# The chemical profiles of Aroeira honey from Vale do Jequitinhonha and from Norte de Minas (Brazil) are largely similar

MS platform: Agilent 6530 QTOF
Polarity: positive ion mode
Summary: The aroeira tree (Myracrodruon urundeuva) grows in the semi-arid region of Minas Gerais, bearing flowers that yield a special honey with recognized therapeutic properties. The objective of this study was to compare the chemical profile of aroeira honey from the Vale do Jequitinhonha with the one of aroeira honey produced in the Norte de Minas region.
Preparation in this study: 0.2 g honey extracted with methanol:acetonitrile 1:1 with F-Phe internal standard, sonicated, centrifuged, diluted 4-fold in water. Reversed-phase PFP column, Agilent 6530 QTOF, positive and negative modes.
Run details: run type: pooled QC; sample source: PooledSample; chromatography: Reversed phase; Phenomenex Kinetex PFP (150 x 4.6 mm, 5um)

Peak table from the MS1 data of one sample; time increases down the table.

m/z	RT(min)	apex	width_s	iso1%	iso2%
350.114	2.94	1.4e3	11	-	-
143.081	2.94	1.4e3	3	-	-
138.967	2.94	1.2e3	8	-	-
436.059	2.94	1.2e3	8	-	-
207.027	2.94	1.2e3	9	-	-
423.109	2.94	1.1e3	10	-	-
381.144	2.94	3.2e3	203	-	-
185.042	2.95	3.5e3	6	-	-
280.140	2.95	2.5e3	5	-	-
302.142	2.95	1.6e3	5	-	-
249.036	2.95	1.4e3	3	-	-
215.018	2.95	1.2e3	4	-	-
228.086	2.95	1.1e3	4	-	-
246.135	2.95	1.1e3	9	-	-
307.059	2.95	1.1e3	9	-	-
243.017	2.95	1.0e3	6	-	-
154.087	2.96	3.5e3	8	-	-
200.094	2.96	2.3e3	6	-	-
288.108	2.96	2.3e3	9	-	-
180.067	2.96	1.7e3	6	-	-
525.136	2.96	1.5e3	15	-	-
122.097	2.97	3.6e3	3	-	-
247.079	2.97	3.2e3	4	-	-
150.078	2.97	1.6e3	6	-	-
204.087	2.97	1.4e3	12	-	-
274.133	2.97	1.3e3	8	-	-
182.536	2.97	1.3e3	8	-	-
336.097	2.97	1.2e3	8	-	-
281.576	2.97	1.2e3	6	-	-
255.269	2.97	1.2e3	3	-	-
272.113	2.97	1.1e3	8	-	-
302.145	2.98	4.6e3	4	-	-
923.014	2.98	3.0e3	8	-	-
217.120	2.98	2.0e3	12	-	-
417.049	2.98	1.5e3	24	-	-
322.153	2.98	1.3e3	5	-	-
218.074	2.98	1.3e3	3	-	-
199.021	2.98	1.2e3	3	-	-
167.030	2.99	2.2e3	6	-	-
261.030	2.99	1.7e3	4	-	-
301.018	2.99	1.6e3	19	-	-
331.105	2.99	1.4e3	5	-	-
437.056	2.99	2.3e3	20	-	-
130.051	2.99	1.6e3	11	-	-
252.959	2.99	1.4e3	13	-	-
168.957	2.99	1.4e3	10	-	-
333.114	3.00	1.4e3	7	-	-
510.153	3.00	1.4e3	20	-	-
460.203	3.00	1.4e3	5	-	-
346.109	3.00	1.3e3	9	-	-
143.083	3.00	1.1e3	4	-	-
481.151	3.00	1.0e3	16	-	-
398.204	3.00	1.0e3	11	-	-
140.986	3.01	2.2e3	37	-	-
130.993	3.01	2.1e3	23	-	-
249.041	3.01	1.7e3	3	-	-
622.256	3.01	1.5e3	4	-	-
144.981	3.02	1.8e3	29	-	-
290.094	3.02	1.5e3	15	-	-
151.033	3.02	1.2e3	5	-	-
310.092	3.02	1.2e3	7	-	-
146.087	3.03	3.2e3	5	-	-
138.963	3.03	1.4e3	6	-	-
547.141	3.03	1.1e3	4	-	-
144.021	3.03	1.0e3	6	-	-
302.086	3.04	2.1e3	6	-	-
205.032	3.04	1.3e3	8	-	-
310.143	3.04	1.1e3	15	-	-
246.133	3.04	1.1e3	4	-	-
233.026	3.04	1.0e3	4	-	-
144.066	3.05	4.2e3	6	-	-
247.041	3.05	1.8e3	10	-	-
276.077	3.05	1.3e3	12	-	-
394.171	3.05	1.3e3	13	-	-
129.009	3.05	1.2e3	5	-	-
414.270	3.05	1.7e3	19	-	-
202.108	3.05	1.6e3	6	-	-
114.061	3.05	1.1e3	4	-	-
264.995	3.05	1.1e3	7	-	-
102.128	3.05	1.1e3	10	-	-
261.095	3.06	4.2e3	4	-	-
393.101	3.06	2.9e3	20	-	-
377.106	3.06	2.5e3	7	-	-
112.079	3.06	2.4e3	5	-	-
239.017	3.06	1.5e3	16	-	-
219.048	3.06	1.4e3	7	-	-
258.131	3.07	1.4e3	3	-	-
182.998	3.08	2.3e3	8	-	-
180.975	3.08	1.5e3	29	-	-
298.115	3.10	3.1e3	11	-	-
128.108	3.10	1.8e3	6	-	-
254.995	3.10	1.6e3	22	-	-
109.944	3.10	1.5e3	5	-	-
114.056	3.10	1.5e3	10	-	-
196.060	3.10	1.2e3	4	-	-
507.134	3.10	1.0e3	6	-	-
106.066	3.10	4.5e3	4	-	-
217.128	3.10	4.1e3	8	-	-
314.085	3.10	3.7e3	5	20	-
130.049	3.10	2.2e3	6	-	-
174.113	3.10	1.6e3	5	-	-
109.052	3.10	1.6e3	8	-	-
168.067	3.10	1.5e3	10	-	-
172.059	3.10	1.3e3	5	-	-
205.060	3.10	1.2e3	11	-	-
297.239	3.10	1.2e3	11	-	-
393.298	3.11	1.7e3	21	-	-
156.103	3.11	1.6e3	6	-	-
345.077	3.11	1.6e3	4	-	-
451.142	3.11	1.5e3	25	-	-
283.005	3.11	1.1e3	3	-	-
178.073	3.11	1.0e3	5	-	-
303.124	3.12	1.4e3	5	-	-
303.119	3.13	2.5e3	11	-	-
170.083	3.13	1.8e3	5	-	-
125.072	3.13	1.7e3	6	-	-
242.066	3.14	1.6e3	4	-	-
110.071	3.14	1.3e3	14	-	-
212.926	3.14	1.2e3	22	-	-
274.166	3.14	1.2e3	3	-	-
161.067	3.15	3.6e3	7	-	-
198.113	3.15	3.4e3	11	-	-
234.989	3.15	1.6e3	5	-	-
279.157	3.15	1.1e3	4	-	-
141.006	3.15	1.0e3	6	-	-
303.072	3.15	3.0e3	8	-	-
252.956	3.15	1.9e3	9	-	-
102.092	3.16	1.4e3	4	-	-
156.959	3.16	1.1e3	9	-	-
265.024	3.17	4.1e3	30	-	-
286.091	3.17	1.5e3	4	-	-
415.074	3.17	1.3e3	8	-	-
393.299	3.18	2.0e3	18	30	-
258.114	3.18	1.4e3	5	-	-
126.092	3.18	1.4e3	5	-	-
167.032	3.18	1.3e3	10	-	-
236.150	3.19	4.2e3	5	17	-
316.995	3.19	2.7e3	35	-	-
149.059	3.19	1.5e3	6	-	-
281.070	3.19	1.4e3	5	-	-
298.111	3.20	1.5e3	5	-	-
382.149	3.20	1.0e3	3	-	-
305.126	3.21	1.5e3	10	-	-
279.040	3.21	1.4e3	13	-	-
302.142	3.21	3.3e3	7	-	-
109.944	3.21	1.2e3	3	-	-
160.097	3.21	1.1e3	7	-	-
246.133	3.22	2.3e3	10	-	-
162.077	3.22	1.5e3	5	-	-
174.992	3.22	1.4e3	17	-	-
329.170	3.22	1.1e3	25	-	-
292.150	3.23	1.5e3	5	-	-
105.035	3.23	1.2e3	7	-	-
359.097	3.24	1.5e3	4	-	-
249.047	3.24	1.1e3	7	-	-
141.959	3.24	1.0e3	23	-	-
159.023	3.25	1.4e3	6	-	-
134.893	3.25	1.1e3	17	-	-
274.140	3.26	1.7e3	4	-	-
128.986	3.26	1.3e3	13	-	-
309.052	3.26	1.1e3	4	-	-
124.991	3.27	1.7e3	13	-	-
111.045	3.27	1.6e3	21	-	-
142.994	3.27	1.4e3	11	-	-
305.082	3.27	1.3e3	7	-	-
196.952	3.27	1.2e3	10	-	-
332.968	3.27	1.1e3	4	-	-
219.048	3.28	1.7e3	11	-	-
263.076	3.28	1.0e3	4	-	-
330.089	3.29	3.0e3	11	-	-
345.059	3.29	2.2e3	6	-	-
250.090	3.29	1.1e3	5	-	-
321.115	3.29	1.1e3	3	-	-
261.095	3.30	4.5e3	5	-	-
127.073	3.30	1.2e3	10	-	-
184.098	3.30	1.0e3	4	-	-
287.073	3.31	1.3e3	3	-	-
149.063	3.31	1.1e3	9	-	-
345.064	3.32	2.4e3	8	-	-
142.088	3.32	1.8e3	7	-	-
230.104	3.32	1.4e3	3	-	-
441.297	3.32	1.1e3	26	-	-
464.375	3.32	2.5e3	3	27	-
172.097	3.32	2.3e3	4	-	-
184.095	3.32	1.5e3	2	-	-
185.039	3.33	1.4e3	6	-	-
252.957	3.33	1.3e3	12	-	-
159.024	3.34	1.2e3	4	-	-
186.113	3.35	1.5e3	8	-	-
174.990	3.35	1.4e3	19	-	-
252.108	3.35	1.3e3	4	-	-
288.107	3.35	1.2e3	6	-	-
271.084	3.35	1.1e3	20	-	-
424.182	3.36	2.7e3	6	-	-
114.091	3.36	1.8e3	6	-	-
116.108	3.36	1.4e3	7	-	-
380.188	3.36	1.3e3	6	-	-
292.150	3.37	4.4e3	4	-	-
509.148	3.37	3.5e3	3	-	-
374.181	3.37	2.4e3	3	-	-
